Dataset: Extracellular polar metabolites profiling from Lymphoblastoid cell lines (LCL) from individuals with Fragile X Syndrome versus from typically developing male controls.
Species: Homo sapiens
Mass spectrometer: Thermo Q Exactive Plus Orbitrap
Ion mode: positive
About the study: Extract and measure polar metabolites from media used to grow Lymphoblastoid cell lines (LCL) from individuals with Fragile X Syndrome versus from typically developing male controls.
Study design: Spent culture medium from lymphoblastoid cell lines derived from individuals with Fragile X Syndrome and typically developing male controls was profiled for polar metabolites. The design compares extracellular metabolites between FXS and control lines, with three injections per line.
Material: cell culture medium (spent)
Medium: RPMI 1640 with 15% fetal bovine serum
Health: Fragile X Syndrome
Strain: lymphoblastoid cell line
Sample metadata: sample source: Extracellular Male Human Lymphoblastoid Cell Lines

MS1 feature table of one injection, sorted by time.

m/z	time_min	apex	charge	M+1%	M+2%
358.200	12.59	1.7e5	-	-	-
311.035	12.59	1.1e5	-	-	-
148.110	12.59	8.6e4	-	-	-
315.187	12.59	7.1e4	-	-	-
289.041	12.59	6.5e4	-	-	-
267.058	12.59	4.7e4	-	-	-
220.133	12.59	4.2e4	-	-	-
349.137	12.59	4.2e4	-	-	-
368.220	12.59	3.9e4	-	-	-
232.169	12.59	3.8e4	-	-	-
87.044	12.59	3.4e4	-	-	-
167.118	12.59	3.1e4	-	-	-
333.017	12.59	2.5e4	-	-	-
196.091	12.59	2.3e4	-	-	-
112.076	12.61	1.1e5	-	-	-
101.108	12.61	8.3e4	-	-	-
190.050	12.61	2.9e4	-	-	-
246.181	12.63	3.1e5	1	14	-
249.067	12.63	6.9e4	-	-	-
337.169	12.63	6.5e4	-	-	-
289.053	12.63	5.7e4	-	-	-
212.105	12.63	4.3e4	-	-	-
162.076	12.63	4.2e4	-	-	-
206.190	12.63	3.1e4	-	-	-
94.045	12.63	2.8e4	-	-	-
74.102	12.63	2.2e4	-	-	-
153.091	12.66	3.3e4	-	-	-
244.022	12.66	2.9e4	-	-	-
146.092	12.66	2.7e4	-	-	-
413.163	12.66	2.7e4	-	-	-
196.154	12.66	2.4e4	-	-	-
174.124	12.68	5.5e4	-	-	-
114.066	12.71	3.7e5	-	-	-
132.065	12.71	3.0e5	-	-	-
148.060	12.71	2.0e5	-	-	-
89.108	12.71	9.6e4	-	-	-
173.128	12.71	5.4e4	-	-	-
102.055	12.71	4.3e4	-	-	-
286.237	12.71	4.1e4	-	-	-
241.030	12.71	4.0e4	-	-	-
107.070	12.71	3.7e4	-	-	-
183.974	12.71	2.8e4	-	-	-
172.112	12.71	2.3e4	-	-	-
186.912	12.73	4.8e4	-	-	-
83.050	12.73	3.8e4	-	-	-
146.165	12.73	2.5e4	-	-	-
152.082	12.76	3.3e4	-	-	-
155.047	12.76	2.8e4	-	-	-
151.035	12.78	2.6e4	-	-	-
168.123	12.80	2.9e4	-	-	-
122.060	12.83	2.4e4	-	-	-
252.144	12.85	3.3e4	-	-	-
144.982	12.88	3.1e5	-	-	-
114.105	12.88	2.4e4	-	-	-
168.102	12.88	2.3e4	-	-	-
339.041	12.90	4.5e4	-	-	-
186.008	12.90	3.2e4	-	-	-
317.059	12.93	1.3e5	-	-	-
175.089	12.93	7.3e4	-	-	-
192.138	12.93	5.3e4	-	-	-
188.110	12.93	3.9e4	-	-	-
259.062	12.93	3.7e4	-	-	-
181.122	12.93	3.3e4	-	-	-
317.047	12.95	6.6e4	-	-	-
224.111	12.95	5.4e4	-	-	-
167.107	12.95	3.9e4	-	-	-
175.095	12.97	1.6e5	-	-	-
120.081	12.97	5.0e4	-	-	-
325.047	12.97	3.3e4	-	-	-
220.086	13.00	6.7e4	-	-	-
272.258	13.00	4.9e4	-	-	-
94.045	13.00	3.7e4	-	-	-
519.370	13.00	3.5e4	-	-	-
175.131	13.02	2.3e5	-	-	-
175.104	13.02	2.3e5	-	-	-
175.136	13.02	2.0e5	-	-	-
177.126	13.02	1.5e5	-	-	-
175.091	13.02	1.2e5	-	-	-
491.171	13.02	7.4e4	-	-	-
175.151	13.02	7.0e4	-	-	-
178.035	13.02	5.5e4	-	-	-
161.096	13.02	4.9e4	-	-	-
159.100	13.02	4.8e4	-	-	-
91.095	13.02	3.3e4	-	-	-
175.192	13.05	1.6e5	-	-	-
407.145	13.05	1.1e5	-	-	-
272.065	13.05	7.6e4	-	-	-
231.038	13.05	6.2e4	-	-	-
170.081	13.05	5.5e4	-	-	-
213.159	13.05	5.1e4	-	-	-
148.087	13.05	3.7e4	-	-	-
151.035	13.05	3.4e4	-	-	-
393.194	13.07	2.8e5	1	19	-
175.043	13.07	1.5e5	-	-	-
74.024	13.07	5.0e4	-	-	-
235.098	13.07	4.4e4	-	-	-
685.201	13.07	4.1e4	-	-	-
160.181	13.07	4.0e4	-	-	-
114.103	13.09	2.4e5	-	-	-
405.150	13.09	2.3e5	-	-	-
371.199	13.09	2.2e5	-	-	-
545.325	13.09	2.1e5	-	-	-
523.341	13.09	1.9e5	1	21	-
213.074	13.09	1.5e5	-	-	-
406.147	13.09	1.5e5	-	-	-
180.074	13.09	1.3e5	-	-	-
393.181	13.09	1.3e5	-	-	-
469.189	13.09	4.8e4	-	-	-
396.227	13.09	4.0e4	-	-	-
165.102	13.09	3.7e4	-	-	-
179.090	13.12	3.4e5	-	-	-
238.114	13.12	2.5e5	-	-	-
117.074	13.12	1.2e5	-	-	-
235.056	13.12	8.2e4	-	-	-
589.286	13.12	7.5e4	-	-	-
428.129	13.12	7.0e4	-	-	-
741.411	13.12	6.8e4	-	-	-
545.307	13.12	6.0e4	-	-	-
174.149	13.12	5.7e4	-	-	-
220.106	13.12	5.6e4	-	-	-
174.131	13.12	4.6e4	-	-	-
87.079	13.12	4.4e4	-	-	-
73.063	13.12	4.4e4	-	-	-
79.022	13.12	4.3e4	-	-	-
697.451	13.12	3.8e4	-	-	-
94.065	13.14	1.5e5	-	-	-
146.980	13.14	1.1e5	-	-	-
579.261	13.14	5.1e4	-	-	-
201.134	13.14	4.9e4	-	-	-
234.185	13.14	4.5e4	-	-	-
215.158	13.14	3.8e4	-	-	-
153.091	13.14	3.7e4	-	-	-
286.237	13.14	3.2e4	-	-	-
198.104	13.17	1.8e5	-	-	-
175.194	13.17	1.6e5	-	-	-
567.305	13.17	1.1e5	-	-	-
719.432	13.17	8.7e4	-	-	-
253.020	13.17	7.6e4	-	-	-
760.219	13.17	3.1e4	-	-	-
131.129	13.19	1.7e5	-	-	-
273.063	13.19	5.4e4	-	-	-
427.131	13.21	7.9e4	-	-	-
708.509	13.21	4.3e4	-	-	-
658.236	13.21	3.8e4	-	-	-
108.081	13.21	3.5e4	-	-	-
123.092	13.21	3.1e4	-	-	-
415.175	13.24	9.0e4	-	-	-
274.060	13.24	5.6e4	-	-	-
259.075	13.24	5.6e4	-	-	-
259.062	13.24	4.3e4	-	-	-
88.095	13.24	3.9e4	-	-	-
254.018	13.24	2.8e4	-	-	-
172.113	13.26	3.7e4	-	-	-
198.098	13.26	3.6e4	-	-	-
128.101	13.26	3.5e4	-	-	-
255.016	13.26	3.2e4	-	-	-
124.042	13.29	1.6e5	-	-	-
237.081	13.29	1.2e5	-	-	-
339.041	13.29	6.3e4	-	-	-
215.175	13.29	3.5e4	-	-	-
145.108	13.31	1.1e5	-	-	-
241.064	13.31	7.8e4	-	-	-
129.113	13.33	6.5e4	-	-	-
102.055	13.33	2.6e4	-	-	-
209.154	13.38	3.7e4	-	-	-
127.123	13.38	3.5e4	-	-	-
219.070	13.38	3.3e4	-	-	-
148.060	13.38	3.2e4	-	-	-
211.096	13.38	2.9e4	-	-	-
137.082	13.38	2.8e4	-	-	-
117.066	13.41	2.5e4	-	-	-
147.113	13.43	2.7e5	-	-	-
190.050	13.43	3.3e4	-	-	-
132.077	13.43	3.1e4	-	-	-
137.107	13.43	3.0e4	-	-	-
158.991	13.43	2.6e4	-	-	-
188.129	13.43	2.6e4	-	-	-
280.162	13.46	3.2e4	-	-	-
119.061	13.48	2.5e4	-	-	-
169.097	13.48	2.5e4	-	-	-
79.022	13.50	3.4e4	-	-	-
240.142	13.50	3.3e4	-	-	-
133.061	13.53	2.4e4	-	-	-
108.056	13.53	2.4e4	-	-	-
170.092	13.55	3.7e4	-	-	-
180.138	13.55	3.1e4	-	-	-
313.175	13.55	3.1e4	-	-	-
150.103	13.55	2.1e4	-	-	-
113.090	13.58	6.5e4	-	-	-
842.642	13.58	3.8e4	-	-	-
150.055	13.58	3.8e4	-	-	-
153.077	13.58	2.5e4	-	-	-
196.064	13.58	2.4e4	-	-	-
211.116	13.60	3.8e4	-	-	-
144.113	13.63	4.1e4	-	-	-
220.925	13.65	5.7e4	-	-	-
126.103	13.65	2.8e4	-	-	-
188.129	13.65	2.6e4	-	-	-
232.169	13.65	2.5e4	-	-	-
131.081	13.65	2.1e4	-	-	-
154.109	13.68	4.8e4	-	-	-
172.112	13.68	3.1e4	-	-	-
158.081	13.68	2.6e4	-	-	-
198.112	13.68	2.6e4	-	-	-
485.289	13.68	2.3e4	-	-	-
244.097	13.70	5.3e4	-	-	-
144.077	13.70	3.5e4	-	-	-
132.981	13.70	2.3e4	-	-	-
187.225	13.70	2.2e4	-	-	-
203.006	13.72	1.2e5	-	-	-
519.370	13.72	3.1e4	-	-	-
74.101	13.75	4.4e4	-	-	-
184.133	13.75	2.6e4	-	-	-
124.041	13.77	1.7e5	-	-	-
242.879	13.77	3.0e4	-	-	-
214.099	13.77	2.8e4	-	-	-
124.059	13.77	2.6e4	-	-	-
122.060	13.77	2.5e4	-	-	-
210.196	13.77	2.2e4	-	-	-
164.070	13.77	2.2e4	-	-	-
132.166	13.80	2.9e4	-	-	-
117.139	13.80	2.1e4	-	-	-
236.957	13.82	4.6e4	-	-	-
130.164	13.82	4.1e4	-	-	-
216.878	13.82	3.0e4	-	-	-
102.066	13.82	2.9e4	-	-	-
190.050	13.85	3.1e4	-	-	-
159.100	13.87	3.6e4	-	-	-
174.112	13.87	3.0e4	-	-	-
141.091	13.87	2.4e4	-	-	-
99.100	13.87	2.4e4	-	-	-
184.169	13.87	2.2e4	-	-	-
237.954	13.89	4.1e4	-	-	-
154.097	13.89	2.7e4	-	-	-
200.128	13.89	2.3e4	-	-	-
150.112	13.92	3.6e4	-	-	-
610.183	13.92	2.9e4	-	-	-
209.153	13.92	2.7e4	-	-	-
292.908	13.92	2.6e4	-	-	-
187.108	13.92	2.5e4	-	-	-
158.081	13.92	2.4e4	-	-	-
178.107	13.92	2.3e4	-	-	-
262.906	13.94	3.8e4	-	-	-
129.139	13.97	2.5e4	-	-	-
156.149	13.97	2.3e4	-	-	-
121.040	13.97	2.1e4	-	-	-
139.075	13.99	2.4e4	-	-	-
686.200	13.99	2.3e4	-	-	-
152.100	14.02	3.0e4	-	-	-
206.067	14.02	2.9e4	-	-	-
114.980	14.02	2.4e4	-	-	-
230.175	14.02	2.4e4	-	-	-
155.081	14.02	2.2e4	-	-	-
121.028	14.02	2.2e4	-	-	-
188.005	14.02	2.1e4	-	-	-
164.128	14.04	3.1e4	-	-	-
148.087	14.04	2.7e4	-	-	-
179.126	14.07	3.2e4	-	-	-
108.057	14.07	2.5e4	-	-	-
251.200	14.07	2.4e4	-	-	-
127.098	14.09	3.9e5	-	-	-
110.097	14.09	2.7e4	-	-	-
170.154	14.09	2.5e4	-	-	-
107.061	14.09	2.2e4	-	-	-
136.062	14.11	3.0e4	-	-	-
216.878	14.11	2.8e4	-	-	-
166.122	14.11	2.6e4	-	-	-
243.913	14.11	2.6e4	-	-	-
188.107	14.11	2.6e4	-	-	-
279.101	14.11	2.4e4	-	-	-
165.102	14.14	2.9e4	-	-	-
373.321	14.14	2.7e4	-	-	-
155.106	14.14	2.5e4	-	-	-
211.096	14.14	2.2e4	-	-	-
148.060	14.16	3.1e4	-	-	-
131.156	14.16	3.0e4	-	-	-
114.105	14.16	2.5e4	-	-	-
137.107	14.19	2.4e4	-	-	-
198.124	14.19	2.2e4	-	-	-
201.972	14.21	6.7e4	-	-	-
181.014	14.21	2.9e4	-	-	-
206.190	14.21	2.9e4	-	-	-
190.050	14.21	2.7e4	-	-	-
194.154	14.21	1.9e4	-	-	-
223.954	14.24	7.1e4	-	-	-
155.081	14.24	2.6e4	-	-	-
296.926	14.24	2.5e4	-	-	-
203.183	14.24	2.1e4	-	-	-
242.907	14.26	3.1e4	-	-	-
485.289	14.26	2.7e4	-	-	-
213.148	14.26	2.6e4	-	-	-
219.989	14.26	2.2e4	-	-	-
163.098	14.26	2.1e4	-	-	-
172.146	14.28	2.7e4	-	-	-
128.101	14.28	2.2e4	-	-	-
79.022	14.31	2.7e4	-	-	-
131.165	14.31	2.0e4	-	-	-
124.041	14.33	1.9e5	-	-	-
89.073	14.33	2.9e4	-	-	-
212.913	14.33	2.7e4	-	-	-
120.102	14.33	2.5e4	-	-	-
148.087	14.33	1.9e4	-	-	-
144.077	14.36	2.8e4	-	-	-
200.012	14.36	2.8e4	-	-	-
141.091	14.36	2.6e4	-	-	-
165.070	14.36	2.5e4	-	-	-
178.159	14.36	1.9e4	-	-	-
88.073	14.38	4.1e4	-	-	-
182.117	14.38	2.4e4	-	-	-
94.045	14.41	2.2e4	-	-	-
181.031	14.43	5.0e4	-	-	-
130.163	14.43	4.5e4	-	-	-
131.081	14.43	3.3e4	-	-	-
760.218	14.43	3.1e4	-	-	-
100.025	14.43	2.8e4	-	-	-
178.107	14.43	2.5e4	-	-	-
220.894	14.46	3.0e4	-	-	-
157.170	14.46	1.9e4	-	-	-
232.169	14.48	2.8e4	-	-	-
102.066	14.48	2.6e4	-	-	-
206.139	14.50	3.2e4	-	-	-
211.096	14.50	3.1e4	-	-	-
168.102	14.50	2.9e4	-	-	-
107.086	14.50	2.4e4	-	-	-
83.061	14.53	3.8e5	-	-	-
485.289	14.53	2.8e4	-	-	-
153.077	14.53	2.2e4	-	-	-
137.082	14.53	2.2e4	-	-	-
110.097	14.53	2.2e4	-	-	-
291.252	14.53	2.1e4	-	-	-
74.076	14.53	1.9e4	-	-	-
198.124	14.53	1.8e4	-	-	-
130.154	14.55	4.4e4	-	-	-
179.091	14.55	3.4e4	-	-	-
170.092	14.55	3.2e4	-	-	-
89.073	14.55	2.5e4	-	-	-
185.117	14.58	2.4e4	-	-	-
137.946	14.58	2.3e4	-	-	-
194.154	14.60	2.7e4	-	-	-
141.091	14.63	2.8e4	-	-	-
127.050	14.63	2.4e4	-	-	-
236.164	14.65	2.9e4	-	-	-
188.092	14.65	2.5e4	-	-	-
123.055	14.67	3.7e5	-	-	-
215.158	14.67	3.4e4	-	-	-
197.153	14.67	2.7e4	-	-	-
206.067	14.67	2.7e4	-	-	-
212.913	14.70	2.7e4	-	-	-
148.060	14.70	2.6e4	-	-	-
251.200	14.70	2.4e4	-	-	-
373.321	14.70	2.3e4	-	-	-
105.070	14.70	2.1e4	-	-	-
155.106	14.72	3.5e4	-	-	-
212.085	14.72	2.3e4	-	-	-
130.154	14.75	4.7e4	-	-	-
138.103	14.75	2.8e4	-	-	-
188.941	14.75	2.6e4	-	-	-
123.092	14.75	2.5e4	-	-	-
119.040	14.75	2.5e4	-	-	-
230.175	14.75	2.3e4	-	-	-
84.064	14.75	2.1e4	-	-	-
157.108	14.77	5.1e4	-	-	-
213.947	14.77	3.0e4	-	-	-
164.128	14.77	2.8e4	-	-	-
251.185	14.77	2.8e4	-	-	-
162.112	14.77	2.0e4	-	-	-
184.133	14.80	2.7e4	-	-	-
184.170	14.80	2.6e4	-	-	-
90.055	14.82	9.9e4	-	-	-
180.138	14.82	3.4e4	-	-	-
201.160	14.82	2.6e4	-	-	-
180.067	14.82	2.2e4	-	-	-
232.169	14.82	2.1e4	-	-	-
237.163	14.85	2.9e4	-	-	-
156.918	14.85	2.7e4	-	-	-
279.101	14.85	2.3e4	-	-	-
208.133	14.85	2.3e4	-	-	-
196.064	14.87	3.1e4	-	-	-
131.070	14.87	2.3e4	-	-	-
366.139	14.89	3.3e4	-	-	-
108.057	14.89	3.3e4	-	-	-
175.131	14.89	2.8e4	-	-	-
185.128	14.89	2.6e4	-	-	-
213.148	14.89	2.6e4	-	-	-
187.108	14.89	2.4e4	-	-	-
127.075	14.89	2.1e4	-	-	-
124.041	14.92	1.5e5	-	-	-
215.175	14.92	3.3e4	-	-	-
220.169	14.92	2.7e4	-	-	-
200.128	14.92	2.3e4	-	-	-
221.074	14.92	1.8e4	-	-	-
136.062	14.94	3.0e4	-	-	-
107.086	14.97	2.4e4	-	-	-
197.101	14.97	2.3e4	-	-	-
130.154	14.99	4.7e4	-	-	-
262.906	14.99	3.4e4	-	-	-
144.077	14.99	3.1e4	-	-	-
185.117	14.99	2.9e4	-	-	-
119.090	14.99	2.2e4	-	-	-
149.096	14.99	2.2e4	-	-	-
